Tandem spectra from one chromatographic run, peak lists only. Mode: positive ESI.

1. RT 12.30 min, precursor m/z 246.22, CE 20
88.08: 30
246.21: 100

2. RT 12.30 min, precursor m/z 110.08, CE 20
81.05: 36
82.06: 100
83.06: 99
93.05: 36
110.08: 65

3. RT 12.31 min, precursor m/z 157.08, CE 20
68.05: 2
81.05: 3
82.06: 8
83.06: 20
93.05: 14
95.06: 8
110.08: 100
111.08: 6

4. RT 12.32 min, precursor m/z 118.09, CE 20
118.09: 100

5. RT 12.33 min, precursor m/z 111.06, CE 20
82.06: 100
83.06: 65
111.06: 45

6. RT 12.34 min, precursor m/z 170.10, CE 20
83.06: 24
95.07: 22
96.07: 100
97.08: 17
109.08: 46
124.09: 63
170.10: 63

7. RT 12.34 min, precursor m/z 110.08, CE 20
81.05: 59
82.06: 86
83.06: 100
110.08: 45

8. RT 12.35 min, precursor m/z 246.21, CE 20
70.07: 18
88.08: 22
246.21: 100

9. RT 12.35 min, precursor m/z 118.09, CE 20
118.09: 100

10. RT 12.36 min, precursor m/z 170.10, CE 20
83.06: 39
95.07: 37
96.07: 100
109.08: 64
124.09: 76
126.11: 26
170.10: 68

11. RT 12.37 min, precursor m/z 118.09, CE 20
72.08: 21
118.09: 100

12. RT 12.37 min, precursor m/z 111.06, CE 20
82.06: 100
83.06: 67
111.06: 88

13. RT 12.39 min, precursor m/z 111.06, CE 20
81.05: 41
82.06: 100
83.07: 52
93.05: 36
111.06: 91

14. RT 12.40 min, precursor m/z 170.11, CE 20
83.06: 19
95.06: 21
96.07: 100
97.08: 19
109.08: 28
124.09: 60
126.11: 15
170.10: 48

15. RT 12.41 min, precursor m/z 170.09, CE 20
83.06: 17
95.06: 34
96.07: 100
97.08: 22
109.08: 38
124.09: 63
170.10: 54

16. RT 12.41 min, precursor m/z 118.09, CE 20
118.09: 100

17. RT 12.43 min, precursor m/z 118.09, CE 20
118.09: 100

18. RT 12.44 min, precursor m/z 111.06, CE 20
82.06: 53
83.06: 100
111.06: 48

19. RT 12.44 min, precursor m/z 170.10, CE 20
95.06: 40
96.07: 100
97.08: 22
109.08: 50
124.09: 67
170.10: 52

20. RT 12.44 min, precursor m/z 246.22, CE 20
88.08: 37
246.21: 100

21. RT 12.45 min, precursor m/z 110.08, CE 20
81.05: 40
82.06: 88
83.06: 100
110.08: 52

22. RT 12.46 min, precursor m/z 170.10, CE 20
83.06: 15
95.06: 34
96.07: 100
97.08: 21
109.08: 30
124.09: 39
170.10: 33

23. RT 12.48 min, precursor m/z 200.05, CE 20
98.98: 100

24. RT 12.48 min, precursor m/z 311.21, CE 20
110.08: 35
156.08: 100

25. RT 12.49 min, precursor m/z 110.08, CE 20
81.05: 33
82.06: 100
83.06: 84
93.05: 32
110.07: 73

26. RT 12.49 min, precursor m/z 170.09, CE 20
83.06: 25
95.06: 37
96.07: 100
97.08: 17
109.08: 31
124.09: 52
126.11: 20
170.10: 41

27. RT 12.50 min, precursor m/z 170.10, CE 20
83.06: 15
95.06: 19
96.07: 100
97.08: 27
109.08: 23
124.09: 43
126.11: 16
170.10: 38

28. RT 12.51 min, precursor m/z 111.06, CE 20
82.06: 96
83.06: 100
93.05: 42
111.06: 80

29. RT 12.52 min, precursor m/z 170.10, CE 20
83.06: 29
95.07: 33
96.07: 100
109.08: 47
124.09: 65
126.11: 19
170.10: 62

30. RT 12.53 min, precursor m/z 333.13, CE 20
178.06: 100

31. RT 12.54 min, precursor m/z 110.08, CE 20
81.05: 53
82.06: 100
83.06: 75
110.08: 74

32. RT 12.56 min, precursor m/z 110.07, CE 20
81.05: 51
82.06: 100
83.06: 94
110.08: 58

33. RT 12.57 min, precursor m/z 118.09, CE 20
118.09: 100

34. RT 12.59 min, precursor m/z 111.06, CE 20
82.06: 100
83.06: 55
111.06: 50

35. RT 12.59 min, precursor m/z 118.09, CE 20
118.09: 100

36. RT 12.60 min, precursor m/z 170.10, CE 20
83.06: 19
95.06: 33
96.07: 100
97.08: 22
109.08: 24
124.09: 47
126.11: 23
170.10: 57

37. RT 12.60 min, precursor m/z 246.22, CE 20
88.08: 20
228.20: 15
246.21: 100

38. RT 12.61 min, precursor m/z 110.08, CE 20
81.05: 42
82.06: 100
83.06: 94
110.08: 72

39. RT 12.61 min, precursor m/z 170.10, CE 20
95.06: 22
96.07: 100
97.08: 15
109.08: 37
124.09: 58
126.11: 18
170.10: 56

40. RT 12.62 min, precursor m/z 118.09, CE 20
118.09: 100

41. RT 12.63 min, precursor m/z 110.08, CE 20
82.06: 100
83.06: 72
110.08: 41

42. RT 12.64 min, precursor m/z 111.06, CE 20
82.06: 93
83.06: 100
111.06: 59

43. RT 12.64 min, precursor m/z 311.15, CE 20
110.08: 39
156.08: 100

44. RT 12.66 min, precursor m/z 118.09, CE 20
118.09: 100

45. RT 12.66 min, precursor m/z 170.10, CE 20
83.06: 14
95.07: 29
96.07: 100
97.08: 16
109.08: 30
124.09: 41
126.11: 13
170.10: 52

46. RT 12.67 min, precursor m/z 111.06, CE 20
82.06: 57
83.06: 100
111.06: 43

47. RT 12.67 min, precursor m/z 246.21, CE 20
88.08: 30
228.20: 24
246.21: 100

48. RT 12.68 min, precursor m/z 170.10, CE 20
83.06: 20
95.06: 33
96.07: 100
97.08: 31
109.08: 41
124.09: 50
126.11: 16
170.10: 56

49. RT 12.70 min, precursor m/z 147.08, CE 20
84.05: 100

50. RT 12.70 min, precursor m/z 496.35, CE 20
104.11: 49
184.08: 65
496.34: 100

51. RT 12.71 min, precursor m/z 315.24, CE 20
93.07: 25
193.13: 47
315.24: 100

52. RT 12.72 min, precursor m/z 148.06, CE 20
84.05: 100
130.05: 27

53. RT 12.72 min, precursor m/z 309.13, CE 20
223.12: 12
241.13: 8
295.17: 100
296.18: 25

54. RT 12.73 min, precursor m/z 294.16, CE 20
276.15: 100

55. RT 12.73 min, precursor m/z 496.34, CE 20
496.34: 100

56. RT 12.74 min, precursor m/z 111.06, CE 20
81.05: 37
82.06: 100
83.06: 62
111.06: 77

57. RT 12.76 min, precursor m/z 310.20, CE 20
223.12: 6
295.18: 100
296.18: 22

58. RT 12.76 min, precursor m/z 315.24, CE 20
81.07: 13
93.07: 13
123.05: 11
135.12: 17
193.13: 40
259.18: 13
299.21: 10
313.22: 20
315.24: 100

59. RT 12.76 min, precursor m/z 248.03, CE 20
88.08: 26
116.01: 59
133.03: 100
246.21: 98

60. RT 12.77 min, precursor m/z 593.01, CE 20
133.03: 49
231.00: 21
248.03: 100
363.02: 60

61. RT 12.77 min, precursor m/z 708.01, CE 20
133.03: 48
248.03: 99
363.02: 100
478.02: 77

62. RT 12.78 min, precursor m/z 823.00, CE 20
156.08: 83
248.03: 81
478.01: 77
593.02: 100

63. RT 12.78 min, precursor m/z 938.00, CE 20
593.02: 100
708.01: 90

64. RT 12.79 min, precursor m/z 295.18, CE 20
295.18: 100

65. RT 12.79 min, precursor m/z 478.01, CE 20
133.03: 100
248.03: 70

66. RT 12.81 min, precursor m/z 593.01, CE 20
133.03: 34
231.00: 30
248.03: 100
250.02: 20
363.02: 88

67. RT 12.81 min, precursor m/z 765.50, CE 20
156.08: 100
248.03: 89

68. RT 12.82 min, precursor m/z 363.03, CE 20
133.03: 100

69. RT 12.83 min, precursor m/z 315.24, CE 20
93.07: 16
109.11: 10
135.12: 15
193.13: 32
259.18: 11
299.21: 10
313.22: 21
315.24: 100

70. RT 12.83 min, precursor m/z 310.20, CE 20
223.12: 6
295.18: 100
296.18: 19

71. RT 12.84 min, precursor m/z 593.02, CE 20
133.03: 51
231.00: 26
248.03: 100
363.02: 74

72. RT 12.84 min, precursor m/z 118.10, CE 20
118.09: 100

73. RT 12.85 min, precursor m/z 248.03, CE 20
88.08: 33
116.01: 55
133.03: 99
246.21: 100

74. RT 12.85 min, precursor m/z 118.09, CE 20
118.09: 100

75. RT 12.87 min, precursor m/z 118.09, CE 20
118.09: 100

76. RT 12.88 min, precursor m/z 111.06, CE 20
82.06: 100
83.06: 70
111.06: 88

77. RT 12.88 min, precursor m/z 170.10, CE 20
96.07: 100
170.10: 30

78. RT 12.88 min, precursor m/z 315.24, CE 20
81.07: 16
93.07: 16
123.05: 11
135.12: 14
193.13: 35
271.18: 11
299.20: 10
313.22: 13
315.24: 100

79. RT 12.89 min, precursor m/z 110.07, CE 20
81.05: 61
82.06: 100
83.06: 46
110.08: 36

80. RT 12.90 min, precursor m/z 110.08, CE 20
82.06: 100
83.06: 85
110.08: 53

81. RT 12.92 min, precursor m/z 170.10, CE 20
96.07: 100
109.08: 34
124.09: 34
170.10: 39

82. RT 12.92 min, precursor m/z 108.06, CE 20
81.05: 100
82.06: 68
83.06: 66

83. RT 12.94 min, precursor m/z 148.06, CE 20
84.05: 100

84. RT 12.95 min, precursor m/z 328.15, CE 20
310.14: 100

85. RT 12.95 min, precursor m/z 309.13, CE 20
295.18: 100

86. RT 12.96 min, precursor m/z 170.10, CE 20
83.06: 18
95.06: 28
96.07: 100
97.08: 28
109.08: 39
124.09: 34
126.11: 28
170.10: 51

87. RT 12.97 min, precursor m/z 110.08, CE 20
81.05: 45
82.06: 100
83.06: 61
110.08: 37

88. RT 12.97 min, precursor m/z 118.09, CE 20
118.09: 100

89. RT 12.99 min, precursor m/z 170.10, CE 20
68.05: 11
95.07: 28
96.07: 100
97.08: 14
109.08: 44
124.09: 36
126.11: 17
170.10: 42

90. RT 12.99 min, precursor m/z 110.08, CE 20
81.05: 66
82.06: 100
83.06: 68
110.08: 69

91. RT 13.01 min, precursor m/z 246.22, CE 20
88.08: 22
228.20: 23
246.21: 100

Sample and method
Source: Homo sapiens
Mass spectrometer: Bruker Impact II QqTOF
Sample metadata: material: serum; method: HILIC; SeQuant ZIC-pHILIC Column; Bruker Impact II QqTOF; clinical group: compensated NAFLD-related cirrhosis; chromatography: HILIC; SeQuant ZIC-pHILIC Column
Data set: Cirrhosis-related metabolomics study
Repository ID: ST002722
